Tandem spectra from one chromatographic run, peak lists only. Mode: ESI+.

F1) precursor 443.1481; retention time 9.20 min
strong (>30%): 385.1435 443.1486
medium (5-30%): 341.2350 359.2448
weak (<5%): 323.2248

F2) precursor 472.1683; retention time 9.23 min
strong (>30%): 409.1733
medium (5-30%): 189.0420 207.0527 233.0684 251.0791 259.0842 277.0947 303.1092 321.1208 365.1474

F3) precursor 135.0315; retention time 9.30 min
strong (>30%): 56.9643 84.9590
medium (5-30%): 70.9797 88.9899 102.9695 107.0001
weak (<5%): 79.0536

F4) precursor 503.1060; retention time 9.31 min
strong (>30%): 149.0438 167.0544 299.0605 344.9751
medium (5-30%): 73.0462 91.0566 239.0940 281.0504 359.0269 415.0362

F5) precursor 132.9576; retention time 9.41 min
strong (>30%): 68.9816 86.9920 105.0024
medium (5-30%): 56.9418 91.0232 104.9070 105.0690 119.0180 123.0130
weak (<5%): 101.0076

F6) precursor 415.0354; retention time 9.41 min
strong (>30%): 73.0460 91.0565 313.2035 344.9749
medium (5-30%): 295.1945 326.9650 331.2138 415.0355
weak (<5%): 61.0100 80.9471

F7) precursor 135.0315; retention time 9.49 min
strong (>30%): 56.9643 84.9590
medium (5-30%): 70.9797 88.9899 102.9695 107.0001
weak (<5%): 79.0535

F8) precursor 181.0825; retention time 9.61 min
strong (>30%): 84.9591
medium (5-30%): 56.9644 102.9697 124.0499 149.0227 163.0384

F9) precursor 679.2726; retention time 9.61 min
strong (>30%): 679.2728
medium (5-30%): 195.0589 239.0849 265.1008 283.1112 287.1450 309.1267 481.2598 503.2391
weak (<5%): 243.1197

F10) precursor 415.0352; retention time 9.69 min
strong (>30%): 73.0460 91.0564 313.2032 344.9749
medium (5-30%): 107.9660 295.1942 326.9653 331.2137 415.0350
weak (<5%): 399.0057

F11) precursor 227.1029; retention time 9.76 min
strong (>30%): 139.0506 161.0637 163.0268 183.0768 205.0898 207.0530 227.1029
medium (5-30%): 56.9644 100.9902 189.0425

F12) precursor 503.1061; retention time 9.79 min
strong (>30%): 167.0544 299.0604
medium (5-30%): 73.0462 91.0566 149.0439 239.0936 281.0498 344.9751 359.0274 415.0349

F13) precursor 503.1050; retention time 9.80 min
strong (>30%): 73.0462 91.0566 149.0440 167.0545 299.0608 300.0612 345.9756
medium (5-30%): 107.9660 168.0549 344.9761

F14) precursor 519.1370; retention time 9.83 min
strong (>30%): 167.0541 299.0602
medium (5-30%): 73.0460 91.0564 149.0436 239.0929 281.0504 344.9747 359.0264 415.0336

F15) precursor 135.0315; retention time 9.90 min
strong (>30%): 56.9643 84.9590
medium (5-30%): 70.9797 88.9899 102.9694 107.0001
weak (<5%): 79.0535

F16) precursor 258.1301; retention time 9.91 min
strong (>30%): 258.1301
medium (5-30%): 84.9591 104.1064 156.1046 158.9265 176.9374 197.1137 204.9315
weak (<5%): 56.9644 73.8827

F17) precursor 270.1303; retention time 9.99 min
strong (>30%): 270.1299
medium (5-30%): 56.9646 57.0694 84.9589 193.0158 199.9326 211.0264 224.0303 226.0625 242.0397

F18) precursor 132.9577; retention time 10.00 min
strong (>30%): 68.9816 86.9920 105.0024
medium (5-30%): 56.9418 91.0232 104.9070 105.0690 119.0180 123.0129
weak (<5%): 101.0075

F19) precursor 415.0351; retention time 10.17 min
strong (>30%): 73.0460 91.0564 313.2032 344.9748
medium (5-30%): 107.9660 295.1941 326.9643 331.2141 415.0353
weak (<5%): 345.0244

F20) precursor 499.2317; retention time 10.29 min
strong (>30%): 499.2360
medium (5-30%): 107.9659 250.0437
weak (<5%): 88.1181

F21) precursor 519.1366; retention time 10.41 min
strong (>30%): 167.0542 299.0603
medium (5-30%): 73.0460 91.0565 149.0438 239.0938 281.0508 344.9753 359.0277 415.0338

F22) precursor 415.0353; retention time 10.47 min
strong (>30%): 73.0461 91.0565 344.9749
medium (5-30%): 295.1936 313.2032 326.9651 331.2143 415.0351
weak (<5%): 107.9659

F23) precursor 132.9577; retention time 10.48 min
strong (>30%): 68.9816 86.9920 105.0024
medium (5-30%): 56.9418 91.0233 104.9070 105.0691 119.0180 123.0130
weak (<5%): 101.0075

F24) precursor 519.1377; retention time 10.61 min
strong (>30%): 167.0542 299.0603
medium (5-30%): 73.0460 91.0565 149.0437 239.0936 281.0508 344.9748 359.0271 415.0357

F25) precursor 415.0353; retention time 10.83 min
strong (>30%): 73.0460 91.0564 313.2035 344.9749
medium (5-30%): 107.9659 295.1940 326.9648 331.2138 415.0356
weak (<5%): 61.0099

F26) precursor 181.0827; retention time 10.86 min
strong (>30%): 84.9590
medium (5-30%): 56.9643 102.9695 124.0497 149.0224 163.0380

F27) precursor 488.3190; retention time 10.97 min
strong (>30%): 227.0627 488.3184
medium (5-30%): 73.0462 91.0569 107.9660 149.0443 296.1210 418.9931
weak (<5%): 127.9129 253.2263

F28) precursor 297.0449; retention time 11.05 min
strong (>30%): 84.9588 283.0292 285.0450 297.0449
medium (5-30%): 56.9643 57.0692 73.0461 211.0394 266.9990 267.0310

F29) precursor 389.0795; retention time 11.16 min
strong (>30%): 206.0479 224.0583 268.0479 282.0635
medium (5-30%): 56.9646 220.0634 238.0740 250.0377
weak (<5%): 264.0532 389.0796

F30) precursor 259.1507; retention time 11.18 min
strong (>30%): 84.9589 206.0478 259.1505
medium (5-30%): 56.9643 158.9269 188.0370 250.0376
weak (<5%): 102.9694 176.9365 227.0582

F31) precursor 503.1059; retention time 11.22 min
strong (>30%): 73.0461 91.0566 149.0439 167.0544 168.0552 299.0604 300.0613 345.9762
medium (5-30%): 107.9662 344.9751

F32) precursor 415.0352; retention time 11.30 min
strong (>30%): 73.0460 91.0564 313.2036 344.9748
medium (5-30%): 107.9654 295.1942 326.9642 331.2141 415.0351
weak (<5%): 61.0098

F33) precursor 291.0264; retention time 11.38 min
strong (>30%): 125.9347 211.0693 291.0260
medium (5-30%): 62.9810 158.9270 188.0797
weak (<5%): 56.9645 84.9592 186.9217 204.9322

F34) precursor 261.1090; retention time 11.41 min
strong (>30%): 56.9643 84.9589 201.0787 229.0735 247.0840
medium (5-30%): 109.1002 173.0112 183.0683 201.0059 219.0894

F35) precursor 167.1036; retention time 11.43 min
strong (>30%): 84.9589
medium (5-30%): 56.9643 58.9421 70.9797 88.9899 102.9694 104.9473 106.9628 107.0001 124.0497

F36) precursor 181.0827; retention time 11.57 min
strong (>30%): 84.9590
medium (5-30%): 56.9644 102.9695 124.0497 149.0224 163.0381

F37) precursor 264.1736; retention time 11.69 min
strong (>30%): 84.9588 264.1733
medium (5-30%): 56.9643 98.9746 102.9693 158.9267 176.9371 234.1266 249.1498
weak (<5%): 249.9174

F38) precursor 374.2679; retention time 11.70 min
strong (>30%): 91.0567 360.0283 374.2679
medium (5-30%): 73.0462 87.0628 96.0802 107.0515 107.9668 325.9873 361.0238

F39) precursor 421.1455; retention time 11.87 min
strong (>30%): 245.1134 246.1169
medium (5-30%): 404.1339
weak (<5%): 107.9665 226.8918 314.1034

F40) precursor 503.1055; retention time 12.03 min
strong (>30%): 91.0566 149.0438 167.0543 299.0604 344.9750
medium (5-30%): 73.0461 239.0937 281.0504 359.0273 415.0348

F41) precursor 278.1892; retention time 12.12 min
strong (>30%): 278.1890
medium (5-30%): 234.1266 249.1499
weak (<5%): 186.1269 200.1424 201.1504 248.1421

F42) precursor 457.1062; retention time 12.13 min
strong (>30%): 281.0747 323.0847
medium (5-30%): 62.9812 104.9913 118.9706 148.9257 346.0391 353.0961 361.0613 375.0776

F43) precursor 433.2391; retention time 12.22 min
strong (>30%): 89.0591 98.9832 103.0385 142.9373 144.9337 172.0746 248.0747 262.0158 400.9810 418.9910

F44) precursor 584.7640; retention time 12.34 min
strong (>30%): 285.1219 299.1378
medium (5-30%): 227.1151 241.1328 267.1108 281.1258 282.1109 287.1373 301.1541 568.2418

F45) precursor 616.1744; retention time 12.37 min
strong (>30%): 558.1646
medium (5-30%): 74.8891 140.0250 262.2535 293.1855 299.1387 499.1476

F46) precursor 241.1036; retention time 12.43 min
strong (>30%): 241.1027
medium (5-30%): 55.0538 81.0692 85.0642 93.0695 107.0848 121.1004 145.1005 167.0697 229.0011

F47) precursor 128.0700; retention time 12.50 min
strong (>30%): 70.0645 100.0749
medium (5-30%): 82.0644 128.0703
weak (<5%): 55.0538 83.0723 102.0456

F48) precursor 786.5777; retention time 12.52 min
strong (>30%): 184.0725 185.0757 186.0769
medium (5-30%): 86.0957 124.9990 187.0801
weak (<5%): 60.0802 87.0990 127.0033

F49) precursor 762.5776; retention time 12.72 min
strong (>30%): 184.0725 185.0758 186.0770
medium (5-30%): 86.0957 87.0991 124.9990 187.0801
weak (<5%): 60.0802

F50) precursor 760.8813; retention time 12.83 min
strong (>30%): 184.0725
medium (5-30%): 86.0957 124.9990 185.0758 186.0770
weak (<5%): 60.0803

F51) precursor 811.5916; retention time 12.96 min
strong (>30%): 184.0724
medium (5-30%): 86.0956 124.9989 185.0757 186.0769
weak (<5%): 60.0802 104.1062

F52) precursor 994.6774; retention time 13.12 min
strong (>30%): 184.0725
medium (5-30%): 86.0957 124.9991 185.0757 186.0770
weak (<5%): 60.0802 104.1062

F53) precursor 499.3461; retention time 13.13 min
strong (>30%): 184.0725 185.0757 186.0769
medium (5-30%): 86.0957 87.0990 187.0802
weak (<5%): 60.0802 104.1062 124.9990

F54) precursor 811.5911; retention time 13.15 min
strong (>30%): 184.0725
medium (5-30%): 86.0957 124.9989 185.0757 186.0770
weak (<5%): 60.0803 87.0991

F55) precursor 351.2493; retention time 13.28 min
strong (>30%): 351.2490
medium (5-30%): 319.1935 337.2040
weak (<5%): 191.2336

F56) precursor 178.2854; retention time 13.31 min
strong (>30%): 132.0796
medium (5-30%): 105.0690 130.0641 150.0909

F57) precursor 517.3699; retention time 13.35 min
strong (>30%): 517.3697
medium (5-30%): 104.1061 198.9665 458.2713
weak (<5%): 86.0957 123.0094 459.2492

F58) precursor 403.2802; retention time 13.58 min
strong (>30%): 55.0537 69.0695 81.0693 86.0957 93.0696 95.0849 193.0977 241.2708 321.2248 386.3098

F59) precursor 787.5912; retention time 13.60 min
strong (>30%): 184.0724
medium (5-30%): 86.0956 124.9989 185.0757 186.0770
weak (<5%): 60.0802

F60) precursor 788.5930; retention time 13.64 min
strong (>30%): 184.0723
medium (5-30%): 86.0956 108.9415 124.9991 185.0751 186.0767 338.9048 477.2306 604.5521 699.0996

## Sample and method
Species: Homo sapiens
Instrument: Orbitrap Fusion Lumos
Material: plasma (NIST RM 8231 suite)
Group: suite 2 material B
Extract: cold ethanol protein precipitation
Method: C18 HSS T3, positive mode
Data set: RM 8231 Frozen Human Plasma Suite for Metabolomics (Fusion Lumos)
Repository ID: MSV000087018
